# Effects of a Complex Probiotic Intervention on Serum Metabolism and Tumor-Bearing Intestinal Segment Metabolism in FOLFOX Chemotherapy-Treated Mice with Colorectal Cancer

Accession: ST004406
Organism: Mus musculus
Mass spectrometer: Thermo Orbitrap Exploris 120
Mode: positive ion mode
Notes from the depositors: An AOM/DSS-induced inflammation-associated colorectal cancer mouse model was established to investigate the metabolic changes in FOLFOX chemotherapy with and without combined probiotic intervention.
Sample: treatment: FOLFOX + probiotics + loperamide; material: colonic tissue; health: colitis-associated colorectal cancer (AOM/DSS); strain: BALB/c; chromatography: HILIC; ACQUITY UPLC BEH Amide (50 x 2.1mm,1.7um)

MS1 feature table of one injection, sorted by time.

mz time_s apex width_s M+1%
129.066 32 3.8e5 5 -
128.143 32 3.6e5 10 -
416.285 32 3.2e5 3 -
409.183 32 2.6e5 4 -
714.546 32 2.0e5 9 -
90.055 33 2.1e6 4 -
398.289 33 1.8e6 3 -
426.321 33 1.3e6 2 -
201.123 33 1.3e6 3 -
165.051 33 1.2e6 9 -
116.070 33 1.1e6 3 -
181.028 33 8.3e5 10 -
175.144 33 7.7e5 3 -
260.160 33 5.7e5 9 -
88.076 33 4.3e5 9 -
330.202 33 4.3e5 6 -
278.232 33 3.8e5 3 -
70.029 33 3.6e5 6 -
97.039 33 2.7e5 5 -
360.256 33 2.7e5 5 -
292.132 33 2.6e5 3 -
142.035 33 2.2e5 7 -
152.070 33 2.1e5 9 -
460.311 33 2.0e5 3 -
188.081 33 2.0e5 7 -
878.569 33 2.4e6 2 -
214.253 33 1.0e6 3 -
85.175 33 7.4e5 2 -
140.002 33 5.8e5 11 -
117.102 33 4.9e5 3 -
231.133 33 4.8e5 3 -
130.159 33 4.0e5 8 -
87.055 33 3.2e5 5 -
158.165 33 3.1e5 9 -
882.599 34 2.8e6 3 56
88.290 34 2.2e6 2 -
814.571 34 1.8e6 3 65
884.614 34 1.7e6 3 -
92.845 34 1.6e6 2 -
298.096 34 1.4e6 3 -
89.619 34 1.3e6 3 -
87.842 34 1.3e6 2 -
848.656 34 1.3e6 3 -
840.588 34 1.2e6 2 -
850.667 34 9.1e5 3 -
800.555 34 9.0e5 3 -
88.177 34 5.6e5 3 -
199.999 34 2.6e5 11 -
90.290 35 2.2e6 3 -
92.510 35 2.0e6 3 -
780.589 35 1.9e6 4 53
824.613 35 1.8e6 4 58
520.332 35 1.5e6 3 33
88.401 35 1.5e6 3 -
85.287 35 1.4e6 3 -
764.558 35 1.3e6 4 60
872.554 35 1.1e6 3 -
92.958 35 9.8e5 3 -
83.394 35 9.6e5 4 -
92.621 35 9.4e5 3 -
762.542 35 8.3e5 3 -
221.113 35 7.7e5 3 -
93.182 35 5.8e5 3 -
92.286 35 5.8e5 3 -
93.069 35 5.1e5 3 -
497.235 35 3.7e5 3 -
89.731 35 2.7e6 3 -
828.549 35 2.1e6 3 55
846.539 35 1.9e6 3 59
822.596 35 1.6e6 4 55
844.524 35 1.3e6 3 61
83.170 35 1.1e6 4 -
738.541 35 1.1e6 4 43
85.399 35 1.0e6 3 -
746.512 35 1.0e6 5 50
85.511 35 4.9e5 3 -
83.282 35 4.8e5 3 -
88.510 35 4.1e5 3 -
83.506 35 4.1e5 3 -
202.652 35 3.5e5 3 -
83.618 35 3.1e5 3 -
80.503 36 1.1e6 5 -
564.358 36 6.0e5 5 -
783.694 36 5.4e5 5 -
80.615 36 4.8e5 5 -
195.644 36 3.8e5 5 -
89.395 36 3.6e5 3 -
762.481 36 3.0e5 5 -
824.554 37 2.3e6 4 35
822.536 37 2.2e6 5 51
800.613 37 1.2e6 5 41
87.624 37 8.8e5 4 -
729.561 37 8.3e5 6 -
740.558 37 7.3e5 7 50
722.510 37 6.2e5 7 40
91.054 37 5.3e5 3 -
82.509 37 3.6e5 3 -
85.843 37 2.4e5 6 -
88.062 37 2.3e5 6 -
778.533 37 9.7e5 5 59
